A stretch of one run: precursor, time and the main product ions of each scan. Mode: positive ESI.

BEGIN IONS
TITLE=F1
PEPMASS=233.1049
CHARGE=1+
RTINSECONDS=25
84.9604 14
132.9585 23
149.9615 9
150.9691 22
164.9201 9
176.9390 11
190.9878 12
191.9717 37
204.9338 13
233.1046 100
END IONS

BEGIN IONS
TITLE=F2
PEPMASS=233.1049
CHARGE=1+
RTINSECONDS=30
84.9604 19
132.9587 23
150.9691 20
158.9279 14
176.9385 10
190.9881 8
191.9717 42
204.9337 14
215.0889 11
233.1046 100
END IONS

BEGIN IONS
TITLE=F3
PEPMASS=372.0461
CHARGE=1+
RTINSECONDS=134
232.0735 56
260.0685 100
278.0789 16
304.0583 4
END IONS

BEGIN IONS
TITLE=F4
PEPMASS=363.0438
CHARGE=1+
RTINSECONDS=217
84.9602 5
90.9773 13
158.9645 7
180.0448 7
208.0397 21
226.0501 9
317.0358 7
335.0487 39
353.0594 100
363.0440 52
END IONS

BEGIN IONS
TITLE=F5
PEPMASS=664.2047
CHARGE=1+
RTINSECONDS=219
191.0309 7
207.0267 19
210.0892 100
228.0998 81
323.0550 7
324.1207 14
340.0810 6
342.1315 22
368.1110 29
386.1212 100
END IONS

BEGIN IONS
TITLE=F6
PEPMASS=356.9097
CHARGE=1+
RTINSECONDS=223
90.9773 100
220.9348 77
288.9221 37
311.2033 3
END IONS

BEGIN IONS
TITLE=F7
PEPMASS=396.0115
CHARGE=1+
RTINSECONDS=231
272.0024 7
290.0129 5
308.9795 3
326.9894 16
345.0003 100
363.0107 20
372.9958 4
END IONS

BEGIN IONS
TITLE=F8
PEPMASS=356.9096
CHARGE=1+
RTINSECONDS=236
90.9773 100
220.9348 93
288.9222 40
END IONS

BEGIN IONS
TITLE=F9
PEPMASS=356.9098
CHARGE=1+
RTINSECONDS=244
90.9773 100
220.9348 80
288.9223 31
311.1674 3
311.2002 3
END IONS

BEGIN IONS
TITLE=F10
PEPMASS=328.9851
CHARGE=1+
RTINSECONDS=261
123.0420 15
134.1016 4
137.0579 11
181.0840 10
183.0638 7
197.0798 10
201.1323 5
219.7640 4
255.1210 13
328.9850 100
END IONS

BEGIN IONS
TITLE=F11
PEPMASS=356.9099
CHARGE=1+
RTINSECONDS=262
90.9773 100
220.9130 2
220.9349 84
288.9220 32
END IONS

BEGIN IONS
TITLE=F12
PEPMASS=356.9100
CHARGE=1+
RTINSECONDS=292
90.9773 100
105.0911 2
220.9128 4
220.9348 91
288.9221 35
311.2316 2
311.2833 2
END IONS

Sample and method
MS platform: Q Exactive
Study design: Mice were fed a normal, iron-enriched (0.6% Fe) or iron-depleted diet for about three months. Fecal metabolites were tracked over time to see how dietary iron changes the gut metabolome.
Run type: pooled QC
Method: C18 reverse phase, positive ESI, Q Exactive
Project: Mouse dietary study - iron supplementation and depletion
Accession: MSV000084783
